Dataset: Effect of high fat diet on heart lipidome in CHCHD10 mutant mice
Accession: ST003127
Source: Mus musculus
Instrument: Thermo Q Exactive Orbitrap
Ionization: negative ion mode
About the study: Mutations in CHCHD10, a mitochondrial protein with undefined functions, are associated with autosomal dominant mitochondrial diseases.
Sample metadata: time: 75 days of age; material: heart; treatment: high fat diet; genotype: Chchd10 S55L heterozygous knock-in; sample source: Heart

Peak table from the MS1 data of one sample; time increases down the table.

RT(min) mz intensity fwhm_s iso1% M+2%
14.15 762.5408 1.1e5 13 50 -
14.15 1044.5129 5.7e4 21 39 -
14.15 1017.4935 5.3e4 9 73 -
14.17 994.5226 1.2e5 14 53 -
14.17 1073.5085 1.1e5 19 - -
14.17 1146.5118 5.8e4 19 - -
14.19 798.5296 3.9e5 15 51 13
14.19 1027.5245 2.5e5 19 - -
14.19 989.5404 8.5e4 18 - -
14.19 221.1545 7.0e4 22 - -
14.19 746.5077 6.8e4 12 - -
14.19 1094.4941 6.5e4 18 - -
14.19 1141.4983 5.5e4 12 34 -
14.21 1026.5088 1.4e5 18 - -
14.21 918.5880 7.1e4 13 - -
14.21 1133.4758 5.0e4 9 - -
14.23 1575.1107 5.4e4 9 103 -
14.25 814.5391 3.0e5 14 54 18
14.25 1020.4922 1.1e5 19 97 -
14.25 1065.4860 6.7e4 10 66 -
14.27 959.5369 6.0e5 18 55 -
14.27 926.5320 4.3e5 13 50 14
14.27 1004.5186 3.8e5 15 56 19
14.27 958.5220 3.5e5 16 - -
14.27 932.5203 3.0e5 18 63 43
14.27 1078.5228 2.4e5 18 60 27
14.27 1072.5049 2.0e5 18 - -
14.27 1022.4900 1.5e5 15 74 63
14.27 1028.5309 1.5e5 16 38 -
14.27 218.6426 1.3e5 13 - -
14.27 1095.5122 1.2e5 20 55 -
14.27 749.5438 1.1e5 8 40 -
14.27 1062.5034 1.1e5 19 55 -
14.27 949.5074 1.1e5 20 - -
14.27 1088.4778 9.2e4 15 102 -
14.27 1015.6403 9.1e4 12 69 -
14.27 1019.4934 7.5e4 15 - -
14.27 880.5073 7.3e4 19 - -
14.27 294.1788 6.4e4 17 - -
14.27 695.9955 6.4e4 45 27 -
14.27 1074.5114 6.3e4 15 - -
14.27 990.5407 6.0e4 10 57 -
14.29 988.5393 1.2e5 16 - -
14.29 1000.5043 1.1e5 19 65 47
14.29 922.4856 7.0e4 6 - -
14.29 748.5129 5.5e4 22 - -
14.29 1147.5151 5.0e4 16 - -
14.31 854.4974 8.7e4 16 62 -
14.33 734.4767 2.1e5 12 45 -
14.33 976.5297 1.4e5 21 53 -
14.33 961.5453 1.0e5 16 - -
14.33 1090.4800 8.1e4 16 55 -
14.33 1140.4941 7.0e4 22 - -
14.33 1043.4978 5.1e4 15 - -
14.35 795.5172 1.9e5 14 - -
14.35 1129.4768 5.4e4 25 102 -
14.35 948.4954 5.2e4 16 - -
14.37 632.4929 8.6e4 11 28 -
14.37 839.5057 7.7e4 11 - -
14.37 975.5170 5.8e4 19 - -
14.40 824.5455 5.7e5 25 56 -
14.40 987.4771 1.3e5 11 58 22
14.40 1061.4909 1.1e5 20 - -
14.40 915.4783 1.1e5 11 60 56
14.40 796.5207 7.6e4 18 - -
14.42 942.4961 3.4e5 14 57 24
14.42 993.4941 2.9e5 12 50 -
14.42 1055.4625 8.1e4 9 47 -
14.42 977.4767 7.5e4 11 39 -
14.42 957.4455 5.4e4 8 - -
14.44 1010.4816 1.2e5 14 43 -
14.46 793.5025 2.6e5 12 52 -
14.46 737.4964 8.0e4 12 24 -
14.46 1009.4743 7.9e4 19 - -
14.46 895.4848 5.2e4 12 49 -
14.48 878.4967 1.3e5 12 54 -
14.48 248.9218 5.4e4 22 - -
14.48 1077.4587 5.0e4 19 94 -
14.50 1165.7216 1.1e5 12 64 -
14.50 983.4614 7.9e4 18 36 -
14.52 736.4932 1.5e5 13 - -
14.52 887.5470 8.3e4 14 - -
14.54 826.5530 9.7e4 25 - -
14.54 1103.4707 5.4e4 14 - -
14.54 1050.4410 5.3e4 13 - -
14.56 1019.5099 3.6e5 13 58 -
14.56 1013.4929 1.3e5 12 59 26
14.56 1087.4966 1.3e5 13 47 -
14.56 981.5066 5.9e4 11 - -
14.58 848.5455 6.1e5 13 49 -
14.58 968.5124 4.4e5 15 57 17
14.58 821.5346 3.8e5 11 54 15
14.58 1036.4987 1.4e5 14 59 -
14.58 768.4977 1.2e5 12 - -
14.58 967.4956 1.0e5 13 - -
14.58 1003.4943 9.4e4 12 53 -
14.58 1081.4811 8.6e4 13 49 24
14.58 1035.4844 8.3e4 13 - -
14.58 916.5328 7.8e4 13 59 -
14.58 1104.4849 7.4e4 12 66 -
